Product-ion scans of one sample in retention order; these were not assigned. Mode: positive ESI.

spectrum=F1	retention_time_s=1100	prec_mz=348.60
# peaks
ion 298.107: 1000
ion 161.094: 967
ion 298.112: 925
ion 133.101: 845
ion 119.082: 827
ion 145.099: 802
ion 123.079: 743
ion 105.069: 704
ion 143.084: 691
ion 157.099: 677
ion 105.066: 671
ion 107.082: 659
ion 345.173: 634
ion 135.079: 630
END

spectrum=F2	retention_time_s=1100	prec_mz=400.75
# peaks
ion 207.091: 1000
ion 123.079: 432
ion 389.202: 399
ion 151.073: 384
ion 161.092: 381
ion 157.099: 380
ion 375.181: 363
ion 135.076: 357
ion 149.095: 356
ion 109.064: 347
ion 389.210: 343
ion 107.084: 339
ion 135.083: 339
ion 243.136: 332
END

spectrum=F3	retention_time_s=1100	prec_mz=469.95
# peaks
ion 207.091: 1000
ion 445.232: 220
ion 211.139: 115
ion 211.143: 107
ion 208.094: 107
ion 446.234: 64
ion 440.225: 53
ion 440.231: 52
ion 445.211: 51
ion 417.225: 40
END

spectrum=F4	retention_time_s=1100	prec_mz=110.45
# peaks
ion 58.064: 1000
ion 55.934: 881
ion 81.937: 733
ion 72.937: 299
ion 77.037: 285
ion 59.072: 266
ion 57.933: 248
ion 91.054: 193
ion 56.941: 163
ion 62.928: 147
ion 65.038: 140
ion 51.023: 123
ion 79.053: 112
ion 105.068: 106
END

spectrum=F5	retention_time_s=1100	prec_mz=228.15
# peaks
ion 105.068: 1000
ion 119.084: 922
ion 91.054: 887
ion 91.051: 841
ion 129.068: 594
ion 143.084: 558
ion 131.082: 550
ion 145.099: 534
ion 128.059: 531
ion 115.053: 531
ion 133.099: 517
ion 117.069: 502
ion 131.086: 498
ion 139.029: 487
END

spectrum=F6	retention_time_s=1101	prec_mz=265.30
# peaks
ion 105.066: 1000
ion 143.084: 997
ion 119.084: 875
ion 145.099: 819
ion 159.112: 819
ion 157.099: 791
ion 155.084: 786
ion 131.081: 783
ion 183.114: 767
ion 169.099: 766
ion 157.103: 765
ion 129.067: 710
ion 171.115: 692
ion 91.052: 691
END

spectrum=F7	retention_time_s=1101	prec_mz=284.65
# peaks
ion 119.084: 1000
ion 157.097: 876
ion 132.063: 856
ion 183.021: 833
ion 119.081: 830
ion 105.068: 783
ion 159.115: 718
ion 169.099: 661
ion 145.098: 658
ion 157.103: 657
ion 131.082: 639
ion 133.098: 614
ion 107.082: 610
ion 171.113: 598
END

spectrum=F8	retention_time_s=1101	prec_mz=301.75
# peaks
ion 119.082: 1000
ion 157.101: 751
ion 105.068: 742
ion 145.096: 723
ion 145.099: 720
ion 298.107: 699
ion 298.109: 699
ion 131.084: 693
ion 213.124: 689
ion 199.110: 679
ion 173.097: 654
ion 161.092: 650
ion 147.076: 625
ion 119.085: 617
END

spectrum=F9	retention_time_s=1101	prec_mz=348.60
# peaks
ion 298.109: 1000
ion 298.114: 811
ion 107.084: 574
ion 105.068: 568
ion 161.096: 537
ion 119.082: 529
ion 119.085: 521
ion 145.099: 482
ion 175.110: 463
ion 105.071: 455
ion 135.081: 454
ion 157.099: 445
ion 173.095: 444
ion 199.108: 441
END

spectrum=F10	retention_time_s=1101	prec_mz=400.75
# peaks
ion 207.093: 1000
ion 389.219: 539
ion 135.079: 526
ion 207.099: 526
ion 109.064: 494
ion 135.076: 432
ion 389.205: 415
ion 389.213: 403
ion 387.175: 396
ion 145.098: 384
ion 391.196: 380
ion 147.079: 370
ion 379.186: 368
ion 368.082: 368
END

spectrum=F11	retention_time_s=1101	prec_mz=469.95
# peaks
ion 207.091: 1000
ion 445.232: 263
ion 211.141: 166
ion 208.094: 126
ion 446.237: 86
ion 440.231: 71
ion 440.216: 64
ion 417.225: 63
ion 463.283: 48
END

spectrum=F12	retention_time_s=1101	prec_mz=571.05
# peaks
ion 302.195: 1000
ion 516.281: 952
ion 516.274: 898
ion 516.262: 350
ion 516.297: 293
ion 517.283: 287
ion 516.252: 282
ion 555.223: 246
ion 303.202: 228
ion 531.246: 228
ion 525.219: 226
ion 518.241: 225
ion 531.233: 224
ion 517.267: 223
END

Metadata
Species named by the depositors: Water
Study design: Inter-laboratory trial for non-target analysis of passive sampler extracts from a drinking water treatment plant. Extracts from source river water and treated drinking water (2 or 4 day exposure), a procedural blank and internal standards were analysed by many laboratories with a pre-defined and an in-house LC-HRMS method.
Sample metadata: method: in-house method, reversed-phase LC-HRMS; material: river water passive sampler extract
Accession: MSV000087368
